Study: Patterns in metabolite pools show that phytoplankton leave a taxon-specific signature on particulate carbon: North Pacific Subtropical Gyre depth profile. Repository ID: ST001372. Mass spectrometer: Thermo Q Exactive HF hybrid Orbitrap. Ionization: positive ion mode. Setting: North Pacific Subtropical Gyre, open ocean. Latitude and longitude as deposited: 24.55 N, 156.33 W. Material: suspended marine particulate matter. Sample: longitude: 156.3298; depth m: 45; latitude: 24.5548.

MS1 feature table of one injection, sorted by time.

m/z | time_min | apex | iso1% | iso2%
141.114 | 3.45 | 8.6e4 | - | -
142.052 | 3.45 | 4.6e4 | - | -
100.051 | 3.45 | 7.1e4 | - | -
119.061 | 3.46 | 1.4e5 | - | -
216.096 | 3.46 | 1.2e5 | - | -
213.149 | 3.46 | 5.2e4 | - | -
125.108 | 3.46 | 4.3e4 | - | -
150.103 | 3.47 | 2.0e5 | - | -
206.141 | 3.47 | 5.6e4 | - | -
141.077 | 3.47 | 4.8e4 | - | -
122.072 | 3.47 | 3.8e5 | - | -
138.103 | 3.47 | 2.5e5 | - | -
154.134 | 3.47 | 8.3e4 | - | -
114.103 | 3.47 | 7.6e4 | - | -
199.119 | 3.47 | 7.3e4 | - | -
165.114 | 3.48 | 2.5e5 | - | -
99.014 | 3.48 | 4.5e4 | - | -
182.033 | 3.48 | 2.1e5 | - | -
164.921 | 3.48 | 2.0e5 | - | -
141.007 | 3.48 | 1.1e5 | - | -
142.052 | 3.48 | 7.5e4 | - | -
180.575 | 3.48 | 5.0e4 | - | -
165.070 | 3.48 | 4.8e4 | - | -
132.102 | 3.48 | 4.4e4 | - | -
111.081 | 3.50 | 4.4e4 | - | -
171.138 | 3.52 | 3.9e5 | 11 | -
127.106 | 3.53 | 1.4e5 | - | -
211.131 | 3.53 | 7.4e4 | - | -
111.081 | 3.53 | 4.4e4 | - | -
183.989 | 3.53 | 6.7e4 | - | -
112.087 | 3.55 | 2.6e5 | - | -
418.553 | 3.55 | 8.8e4 | - | -
141.085 | 3.55 | 6.7e4 | - | -
167.093 | 3.55 | 5.7e4 | - | -
214.115 | 3.55 | 5.0e4 | - | -
178.109 | 3.55 | 4.8e4 | - | -
180.125 | 3.56 | 4.7e4 | - | -
343.137 | 3.56 | 4.1e4 | - | -
189.959 | 3.57 | 4.1e4 | - | -
136.062 | 3.57 | 6.3e5 | - | -
113.024 | 3.57 | 3.4e5 | - | -
99.045 | 3.57 | 2.2e5 | - | -
129.055 | 3.57 | 2.1e5 | - | -
109.029 | 3.57 | 1.8e5 | - | -
141.055 | 3.57 | 1.5e5 | - | -
115.039 | 3.57 | 1.4e5 | - | -
145.050 | 3.57 | 9.8e4 | - | -
251.186 | 3.57 | 9.0e4 | - | -
123.044 | 3.57 | 5.0e4 | - | -
115.051 | 3.58 | 4.7e5 | - | -
271.118 | 3.59 | 7.7e4 | - | -
158.962 | 3.59 | 5.1e5 | - | -
273.168 | 3.61 | 9.4e4 | - | -
334.186 | 3.61 | 5.2e4 | - | -
415.255 | 3.61 | 4.6e4 | - | -
181.050 | 3.61 | 4.5e4 | - | -
432.281 | 3.62 | 1.3e5 | 21 | -
186.957 | 3.64 | 1.5e5 | - | -
200.991 | 3.64 | 4.3e4 | - | -
99.014 | 3.64 | 4.0e4 | - | -
123.056 | 3.65 | 3.4e5 | - | -
113.024 | 3.65 | 3.2e5 | - | -
141.047 | 3.65 | 2.3e5 | - | -
145.050 | 3.65 | 1.9e5 | - | -
115.039 | 3.65 | 1.5e5 | - | -
129.055 | 3.65 | 1.5e5 | - | -
183.989 | 3.65 | 6.6e4 | - | -
142.051 | 3.65 | 5.2e4 | - | -
171.101 | 3.65 | 4.4e4 | - | -
111.045 | 3.66 | 3.0e5 | - | -
109.029 | 3.66 | 1.8e5 | - | -
216.096 | 3.67 | 1.0e5 | - | -
206.045 | 3.67 | 4.9e4 | - | -
166.065 | 3.68 | 2.2e5 | - | -
182.033 | 3.68 | 2.1e5 | - | -
94.546 | 3.68 | 2.0e5 | - | -
110.009 | 3.68 | 1.3e5 | - | -
143.049 | 3.68 | 1.1e5 | - | -
142.052 | 3.68 | 1.1e5 | - | -
141.007 | 3.68 | 9.3e4 | - | -
165.070 | 3.68 | 9.2e4 | - | -
184.030 | 3.68 | 8.6e4 | - | -
151.098 | 3.68 | 7.3e4 | - | -
159.017 | 3.68 | 6.4e4 | - | -
180.574 | 3.68 | 4.3e4 | - | -
132.102 | 3.68 | 4.0e4 | - | -
241.105 | 3.68 | 1.3e5 | - | -
264.181 | 3.68 | 5.8e4 | - | -
389.142 | 3.69 | 5.0e4 | - | -
128.082 | 3.69 | 2.4e5 | - | -
214.116 | 3.69 | 5.2e4 | - | -
136.087 | 3.70 | 1.1e5 | - | -
444.281 | 3.71 | 1.0e5 | - | -
250.180 | 3.71 | 5.1e4 | - | -
446.260 | 3.71 | 4.9e4 | - | -
416.250 | 3.72 | 2.7e5 | 22 | -
421.205 | 3.72 | 2.4e5 | 20 | -
399.223 | 3.72 | 1.4e5 | 18 | -
192.062 | 3.73 | 2.5e5 | - | -
138.066 | 3.73 | 2.1e5 | - | -
183.989 | 3.73 | 7.5e4 | - | -
180.073 | 3.73 | 5.9e5 | - | -
142.134 | 3.73 | 5.1e4 | - | -
124.041 | 3.74 | 3.5e5 | - | -
239.089 | 3.74 | 3.3e5 | 11 | -
335.171 | 3.74 | 2.1e5 | 15 | -
165.068 | 3.74 | 1.7e5 | - | -
262.050 | 3.74 | 1.3e5 | - | -
331.137 | 3.74 | 5.8e4 | - | -
168.565 | 3.74 | 4.0e4 | - | -
370.208 | 3.74 | 3.6e5 | 16 | -
398.239 | 3.74 | 2.2e5 | 21 | -
262.165 | 3.74 | 7.4e4 | - | -
279.171 | 3.74 | 7.2e4 | - | -
111.045 | 3.75 | 4.4e5 | - | -
231.116 | 3.75 | 2.7e5 | - | -
115.039 | 3.75 | 2.3e5 | - | -
99.045 | 3.75 | 2.3e5 | - | -
129.055 | 3.75 | 2.3e5 | - | -
145.050 | 3.75 | 1.5e5 | - | -
173.081 | 3.75 | 1.1e5 | - | -
234.134 | 3.75 | 1.1e5 | - | -
171.102 | 3.75 | 6.1e4 | - | -
137.065 | 3.75 | 4.6e4 | - | -
200.991 | 3.75 | 3.9e4 | - | -
260.186 | 3.76 | 1.1e5 | - | -
109.029 | 3.77 | 2.2e5 | - | -
114.559 | 3.77 | 7.0e4 | - | -
124.042 | 3.77 | 4.1e5 | - | -
95.045 | 3.77 | 3.9e5 | - | -
153.033 | 3.77 | 3.6e5 | - | -
94.546 | 3.77 | 3.2e5 | - | -
94.547 | 3.77 | 1.9e5 | - | -
180.575 | 3.77 | 7.1e4 | - | -
142.052 | 3.77 | 6.5e4 | - | -
95.546 | 3.77 | 3.9e4 | - | -
180.575 | 3.80 | 4.4e4 | - | -
183.088 | 3.80 | 4.1e4 | - | -
142.052 | 3.82 | 4.9e4 | - | -
200.991 | 3.83 | 5.8e4 | - | -
171.102 | 3.83 | 5.0e4 | - | -
197.117 | 3.83 | 3.9e4 | - | -
216.095 | 3.83 | 9.8e4 | - | -
343.137 | 3.84 | 1.0e5 | - | -
338.181 | 3.84 | 5.4e4 | - | -
375.163 | 3.85 | 2.9e5 | 13 | -
370.208 | 3.85 | 1.8e5 | - | -
335.170 | 3.85 | 1.3e5 | - | -
181.988 | 3.85 | 1.1e5 | - | -
366.213 | 3.85 | 6.5e4 | - | -
171.102 | 3.85 | 5.1e4 | - | -
398.239 | 3.86 | 1.3e5 | - | -
329.150 | 3.86 | 4.6e4 | - | -
214.064 | 3.86 | 4.5e4 | - | -
151.092 | 3.89 | 4.6e4 | - | -
111.522 | 3.89 | 4.2e4 | - | -
111.021 | 3.89 | 6.0e5 | - | -
156.991 | 3.89 | 2.6e5 | - | -
153.114 | 3.89 | 9.0e4 | - | -
188.128 | 3.90 | 1.2e5 | - | -
158.003 | 3.90 | 6.4e4 | - | -
210.110 | 3.90 | 4.3e4 | - | -
170.118 | 3.91 | 1.5e5 | - | -
233.186 | 3.91 | 7.4e4 | - | -
99.014 | 3.91 | 4.5e4 | - | -
109.023 | 3.91 | 5.9e5 | - | -
171.993 | 3.91 | 5.7e5 | 4 | -
112.018 | 3.91 | 4.3e5 | - | -
141.959 | 3.91 | 2.9e5 | - | -
110.521 | 3.91 | 2.0e5 | - | -
184.986 | 3.91 | 1.6e5 | - | -
244.958 | 3.91 | 1.5e5 | - | -
224.012 | 3.91 | 1.5e5 | - | -
110.519 | 3.91 | 1.4e5 | - | -
195.994 | 3.91 | 1.3e5 | - | -
142.123 | 3.91 | 1.1e5 | - | -
165.983 | 3.91 | 1.1e5 | - | -
97.515 | 3.91 | 9.3e4 | - | -
112.967 | 3.91 | 8.6e4 | - | -
99.513 | 3.91 | 7.6e4 | - | -
174.957 | 3.91 | 7.3e4 | - | -
186.981 | 3.91 | 6.9e4 | - | -
170.961 | 3.91 | 6.7e4 | - | -
113.017 | 3.91 | 6.7e4 | - | -
90.508 | 3.91 | 6.5e4 | - | -
166.991 | 3.91 | 6.4e4 | - | -
98.014 | 3.91 | 5.0e4 | - | -
171.101 | 3.91 | 4.8e4 | - | -
109.524 | 3.91 | 4.7e4 | - | -
142.052 | 3.91 | 4.6e4 | - | -
114.968 | 3.91 | 4.2e4 | - | -
173.959 | 3.91 | 3.9e4 | - | -
200.991 | 3.92 | 4.4e4 | - | -
146.060 | 3.92 | 2.5e5 | - | -
152.017 | 3.92 | 2.0e5 | - | -
94.546 | 3.92 | 1.6e5 | - | -
196.048 | 3.93 | 6.4e5 | 13 | -
152.995 | 3.93 | 6.3e5 | - | -
213.983 | 3.93 | 5.7e5 | - | -
131.975 | 3.93 | 5.1e5 | - | -
139.988 | 3.93 | 3.8e5 | - | -
174.954 | 3.93 | 3.5e5 | - | -
167.999 | 3.93 | 2.5e5 | - | -
158.986 | 3.93 | 2.2e5 | - | -
155.991 | 3.93 | 2.1e5 | - | -
138.996 | 3.93 | 1.7e5 | - | -
128.951 | 3.93 | 1.7e5 | - | -
215.980 | 3.93 | 1.7e5 | - | -
185.965 | 3.93 | 1.6e5 | - | -
111.969 | 3.93 | 1.6e5 | - | -
244.958 | 3.93 | 1.6e5 | - | -
180.990 | 3.93 | 1.6e5 | - | -
294.000 | 3.93 | 1.3e5 | - | -
141.984 | 3.93 | 1.3e5 | - | -
246.955 | 3.93 | 1.1e5 | - | -
126.972 | 3.93 | 1.1e5 | - | -
137.988 | 3.93 | 1.0e5 | - | -
155.988 | 3.93 | 5.8e4 | - | -
203.931 | 3.93 | 5.5e4 | - | -
117.960 | 3.93 | 4.9e4 | - | -
175.535 | 3.93 | 4.4e4 | - | -
172.133 | 3.95 | 6.7e4 | - | -
217.155 | 3.96 | 1.7e5 | - | -
223.131 | 3.97 | 5.0e4 | - | -
350.218 | 3.97 | 3.6e5 | 16 | -
287.149 | 3.97 | 2.6e5 | 18 | -
327.142 | 3.97 | 1.1e5 | - | -
322.187 | 3.97 | 7.0e4 | - | -
141.047 | 3.98 | 2.1e5 | 16 | -
111.045 | 3.98 | 1.6e5 | - | -
115.039 | 3.98 | 1.2e5 | - | -
229.107 | 3.98 | 4.9e4 | - | -
290.160 | 3.98 | 4.9e4 | - | -
211.097 | 3.98 | 4.3e4 | - | -
342.153 | 4.01 | 4.7e5 | 14 | -
111.117 | 4.01 | 9.5e4 | - | -
147.138 | 4.01 | 7.4e4 | - | -
365.229 | 4.01 | 7.3e4 | - | -
129.128 | 4.01 | 7.0e4 | - | -
111.045 | 4.04 | 3.4e5 | - | -
129.055 | 4.04 | 2.6e5 | - | -
141.047 | 4.04 | 2.4e5 | - | -
115.039 | 4.04 | 2.3e5 | - | -
113.024 | 4.04 | 1.9e5 | - | -
231.117 | 4.04 | 1.8e5 | - | -
145.050 | 4.04 | 1.6e5 | - | -
99.045 | 4.04 | 1.6e5 | - | -
109.029 | 4.04 | 1.6e5 | - | -
126.055 | 4.04 | 9.9e4 | - | -
144.066 | 4.04 | 5.3e4 | - | -
171.102 | 4.04 | 5.0e4 | - | -
189.149 | 4.04 | 4.8e4 | - | -
185.965 | 4.05 | 1.3e5 | - | -
244.958 | 4.05 | 1.0e5 | - | -
132.531 | 4.05 | 6.9e4 | - | -
246.955 | 4.05 | 6.0e4 | - | -
200.991 | 4.05 | 4.3e4 | - | -
146.981 | 4.05 | 4.2e4 | - | -
215.984 | 4.05 | 4.2e4 | - | -
129.979 | 4.05 | 4.1e4 | - | -
167.982 | 4.05 | 3.9e4 | - | -
94.546 | 4.05 | 2.0e5 | - | -
94.547 | 4.05 | 1.2e5 | - | -
99.014 | 4.05 | 6.4e4 | - | -
329.150 | 4.05 | 4.1e4 | - | -
142.052 | 4.06 | 4.1e4 | - | -
350.218 | 4.08 | 2.0e5 | 19 | -
287.149 | 4.08 | 1.7e5 | - | -
127.039 | 4.09 | 6.2e5 | - | -
327.142 | 4.10 | 5.4e4 | - | -
322.186 | 4.10 | 4.4e4 | - | -
111.045 | 4.13 | 2.1e5 | - | -
113.024 | 4.13 | 2.0e5 | - | -
129.055 | 4.13 | 1.8e5 | - | -
115.039 | 4.13 | 1.7e5 | - | -
145.050 | 4.13 | 1.2e5 | - | -
338.181 | 4.13 | 6.0e4 | - | -
476.307 | 4.13 | 5.8e4 | - | -
171.101 | 4.13 | 4.6e4 | - | -
141.055 | 4.13 | 4.5e4 | - | -
321.155 | 4.13 | 4.3e4 | - | -
142.051 | 4.13 | 3.9e4 | - | -
343.137 | 4.14 | 2.0e5 | 18 | -
366.213 | 4.14 | 7.6e4 | - | -
257.136 | 4.14 | 4.3e4 | - | -
279.171 | 4.15 | 1.2e5 | - | -
216.096 | 4.15 | 1.0e5 | - | -
416.722 | 4.15 | 4.7e4 | - | -
214.064 | 4.17 | 4.7e4 | - | -
118.069 | 4.17 | 7.4e4 | - | -
111.045 | 4.19 | 1.9e5 | - | -
141.047 | 4.19 | 1.7e5 | 19 | -
231.116 | 4.19 | 1.4e5 | - | -
145.050 | 4.19 | 8.9e4 | - | -
320.724 | 4.20 | 4.8e4 | - | -
214.115 | 4.20 | 4.6e4 | - | -
144.982 | 4.21 | 1.6e5 | - | -
272.186 | 4.21 | 9.2e4 | - | -
146.981 | 4.21 | 6.8e4 | - | -
216.095 | 4.21 | 1.0e5 | - | -
405.136 | 4.24 | 2.1e5 | 12 | -
384.162 | 4.24 | 1.7e5 | 20 | -
252.080 | 4.24 | 1.5e5 | 19 | -
382.150 | 4.24 | 1.5e5 | - | -
231.567 | 4.24 | 6.7e4 | - | -
377.146 | 4.24 | 6.5e4 | - | -
443.249 | 4.25 | 5.8e5 | 21 | -
488.308 | 4.25 | 5.0e5 | 26 | -
241.102 | 4.25 | 5.4e4 | - | -
405.176 | 4.25 | 2.2e5 | 26 | -
468.245 | 4.25 | 1.5e5 | 21 | -
507.208 | 4.25 | 4.6e4 | - | -
143.040 | 4.26 | 1.7e5 | - | -
445.169 | 4.26 | 4.3e4 | - | -
111.045 | 4.28 | 1.3e5 | - | -
153.055 | 4.28 | 9.8e4 | - | -
129.055 | 4.28 | 7.4e4 | - | -
110.072 | 4.29 | 1.7e5 | - | -
111.985 | 4.30 | 4.7e4 | - | -
370.208 | 4.34 | 1.4e5 | 18 | -
371.132 | 4.34 | 1.3e5 | 18 | -
394.208 | 4.34 | 9.1e4 | - | -
375.163 | 4.34 | 5.1e4 | - | -
474.256 | 4.34 | 4.5e4 | - | -
479.211 | 4.34 | 4.4e4 | - | -
349.150 | 4.34 | 4.1e4 | - | -
183.989 | 4.35 | 4.9e4 | - | -
366.177 | 4.35 | 4.9e4 | - | -
440.213 | 4.35 | 6.8e4 | - | -
156.991 | 4.36 | 1.8e5 | - | -
496.223 | 4.38 | 6.3e4 | 40 | -
214.115 | 4.38 | 4.0e4 | - | -
197.993 | 4.39 | 5.6e4 | - | -
111.021 | 4.41 | 3.4e5 | - | -
447.184 | 4.42 | 1.6e5 | 23 | -
442.229 | 4.42 | 6.6e4 | - | -
470.260 | 4.42 | 6.5e4 | - | -
111.021 | 4.44 | 3.3e5 | - | -
260.129 | 4.44 | 1.2e5 | 15 | -
111.045 | 4.46 | 3.4e5 | - | -
129.055 | 4.46 | 3.2e5 | - | -
113.024 | 4.46 | 3.0e5 | - | -
141.047 | 4.46 | 3.0e5 | 15 | -
115.039 | 4.46 | 2.9e5 | - | -
99.045 | 4.46 | 2.0e5 | - | -
145.050 | 4.46 | 2.0e5 | - | -
126.055 | 4.46 | 1.4e5 | - | -
109.029 | 4.46 | 1.4e5 | - | -
348.156 | 4.46 | 1.0e5 | - | -
185.118 | 4.46 | 7.1e4 | - | -
141.055 | 4.46 | 6.0e4 | - | -
183.989 | 4.46 | 5.0e4 | - | -
171.102 | 4.46 | 4.6e4 | - | -
144.066 | 4.46 | 4.4e4 | - | -
230.175 | 4.48 | 4.9e4 | - | -
202.144 | 4.48 | 4.8e4 | - | -
308.207 | 4.48 | 4.7e4 | - | -
285.131 | 4.49 | 7.3e4 | - | -
263.149 | 4.49 | 5.4e4 | - | -
280.176 | 4.49 | 5.2e4 | - | -
288.182 | 4.49 | 4.7e4 | - | -
167.107 | 4.49 | 1.4e5 | - | -
129.055 | 4.51 | 8.3e4 | - | -
183.989 | 4.51 | 4.8e4 | - | -
502.751 | 4.52 | 6.0e4 | 65 | -
394.208 | 4.52 | 7.0e4 | - | -
422.239 | 4.53 | 2.1e5 | 21 | -
359.171 | 4.53 | 1.9e5 | 17 | -
456.163 | 4.53 | 1.3e5 | 26 | -
301.129 | 4.53 | 7.3e4 | - | -
399.163 | 4.54 | 5.1e4 | - | -
111.021 | 4.55 | 3.2e5 | - | -
216.160 | 4.55 | 4.1e4 | - | -
185.154 | 4.56 | 4.8e4 | - | -
340.260 | 4.58 | 6.0e4 | - | -
216.096 | 4.58 | 8.2e4 | - | -
381.138 | 4.58 | 5.6e4 | - | -
99.045 | 4.59 | 5.0e5 | 4 | -
180.055 | 4.59 | 1.5e5 | 13 | -
303.144 | 4.59 | 1.1e5 | - | -
111.541 | 4.59 | 8.9e4 | - | -
364.197 | 4.59 | 7.8e4 | - | -
382.208 | 4.59 | 6.9e4 | - | -
355.139 | 4.59 | 4.6e4 | - | -
188.564 | 4.59 | 1.4e5 | - | -
401.179 | 4.60 | 1.5e5 | 19 | -
396.223 | 4.60 | 1.0e5 | 21 | -
361.186 | 4.60 | 6.0e4 | - | -
450.234 | 4.60 | 4.9e4 | - | -
424.255 | 4.61 | 6.6e4 | - | -
387.166 | 4.61 | 4.5e4 | - | -
274.090 | 4.61 | 4.9e4 | - | -
214.116 | 4.62 | 5.6e4 | - | -
214.064 | 4.62 | 4.0e4 | - | -
141.047 | 4.62 | 1.3e5 | - | -
345.152 | 4.63 | 4.6e4 | - | -
340.197 | 4.63 | 4.0e4 | - | -
111.021 | 4.64 | 3.7e5 | - | -
234.093 | 4.70 | 1.7e5 | 24 | -
467.180 | 4.70 | 7.2e4 | - | -
